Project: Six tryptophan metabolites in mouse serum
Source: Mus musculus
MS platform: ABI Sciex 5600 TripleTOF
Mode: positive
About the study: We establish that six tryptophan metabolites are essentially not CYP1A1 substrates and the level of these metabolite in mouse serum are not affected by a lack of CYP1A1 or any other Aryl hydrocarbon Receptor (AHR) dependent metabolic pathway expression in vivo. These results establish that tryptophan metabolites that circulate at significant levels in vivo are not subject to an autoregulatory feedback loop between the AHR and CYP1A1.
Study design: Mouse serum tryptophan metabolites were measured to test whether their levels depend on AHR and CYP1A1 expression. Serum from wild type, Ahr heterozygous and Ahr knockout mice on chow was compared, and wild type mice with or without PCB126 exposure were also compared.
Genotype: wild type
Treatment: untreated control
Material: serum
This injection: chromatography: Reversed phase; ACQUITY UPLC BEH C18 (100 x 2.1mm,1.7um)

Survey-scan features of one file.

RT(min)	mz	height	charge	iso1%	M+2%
17.74	576.334	1.5e3	-	-	-
17.74	484.351	1.2e3	-	-	-
17.74	339.116	1.2e3	-	-	-
17.74	822.555	7.9e2	-	-	-
17.74	340.113	7.2e2	-	-	-
17.74	422.295	6.1e2	-	-	-
17.74	521.351	5.8e2	-	-	-
17.74	497.161	5.4e2	-	-	-
17.74	423.250	5.2e2	-	-	-
17.74	370.355	4.7e2	-	-	-
17.74	136.112	4.5e2	-	-	-
17.74	644.457	4.4e2	-	-	-
17.74	99.968	4.2e2	-	-	-
17.74	118.086	4.2e2	-	-	-
17.74	223.987	3.8e2	-	-	-
17.74	125.963	3.4e2	-	-	-
17.78	250.178	2.0e3	-	-	-
17.78	638.331	8.7e2	-	-	-
17.78	217.105	7.7e2	-	-	-
17.78	432.274	7.4e2	-	-	-
17.78	521.340	7.2e2	-	-	-
17.78	678.228	6.8e2	-	-	-
17.78	309.693	6.6e2	-	-	-
17.78	185.079	4.0e2	-	-	-
17.78	271.117	4.0e2	-	-	-
17.78	141.958	3.6e2	-	-	-
17.78	400.254	3.2e2	-	-	-
17.82	401.342	1.5e3	-	-	-
17.82	331.285	1.2e3	-	-	-
17.82	620.289	9.9e2	-	-	-
17.82	598.308	7.9e2	-	-	-
17.82	500.379	7.5e2	-	-	-
17.82	310.227	3.9e2	-	-	-
17.86	313.274	1.3e3	-	-	-
17.86	469.317	9.3e2	-	-	-
17.86	313.159	8.4e2	-	-	-
17.86	629.435	6.3e2	-	-	-
17.86	440.319	4.8e2	-	-	-
17.86	352.235	4.7e2	-	-	-
17.86	368.227	3.3e2	-	-	-
17.90	341.352	9.3e2	-	-	-
17.90	338.277	6.9e2	-	-	-
17.90	387.200	3.7e2	-	-	-
17.90	571.390	3.4e2	-	-	-
17.90	149.023	3.3e2	-	-	-
17.90	427.311	3.1e2	-	-	-
17.94	359.167	2.0e3	-	-	-
17.94	464.387	1.6e3	-	-	-
17.94	327.218	1.6e3	-	-	-
17.94	605.299	1.4e3	-	-	-
17.94	221.153	1.2e3	-	-	-
17.94	409.279	9.2e2	-	-	-
17.94	429.156	8.4e2	-	-	-
17.94	476.309	8.2e2	-	-	-
17.94	512.467	7.8e2	-	-	-
17.94	868.534	7.3e2	-	-	-
17.94	279.181	7.1e2	-	-	-
17.94	328.220	6.2e2	-	-	-
17.94	173.079	4.6e2	-	-	-
17.94	303.231	4.3e2	-	-	-
17.94	330.632	4.2e2	-	-	-
17.94	621.419	4.1e2	-	-	-
17.94	417.201	3.8e2	-	-	-
17.94	67.022	2.9e2	-	-	-
17.98	393.298	1.4e3	-	-	-
17.98	665.268	1.2e3	-	-	-
17.98	459.254	9.8e2	-	-	-
17.98	569.384	8.9e2	-	-	-
17.98	468.321	8.6e2	-	-	-
17.98	413.382	7.1e2	-	-	-
17.98	284.295	5.7e2	-	-	-
17.98	584.411	5.5e2	-	-	-
17.98	564.396	5.2e2	-	-	-
17.98	313.144	5.1e2	-	-	-
17.98	186.221	4.6e2	-	-	-
17.98	425.168	4.5e2	-	-	-
17.98	345.191	4.5e2	-	-	-
17.98	84.959	3.9e2	-	-	-
17.98	768.496	3.7e2	-	-	-
17.98	53.016	2.7e2	-	-	-
18.02	511.349	1.1e3	-	-	-
18.02	353.158	8.7e2	-	-	-
18.02	396.261	7.7e2	-	-	-
18.02	395.363	6.2e2	-	-	-
18.02	614.418	4.7e2	-	-	-
18.06	870.549	8.9e2	1	41	-
18.06	635.476	8.1e2	-	-	-
18.06	510.360	4.5e2	-	-	-
18.06	279.093	2.8e2	-	-	-
18.10	336.326	1.7e3	1	32	-
18.10	619.284	1.6e3	-	-	-
18.10	126.962	1.1e3	-	-	-
18.10	705.482	8.4e2	-	-	-
18.10	343.173	7.6e2	-	-	-
18.10	489.303	6.5e2	-	-	-
18.10	429.321	4.0e2	-	-	-
18.10	137.964	3.7e2	-	-	-
18.10	644.456	2.9e2	-	-	-
18.10	445.242	2.6e2	-	-	-
18.14	447.290	1.9e3	-	-	-
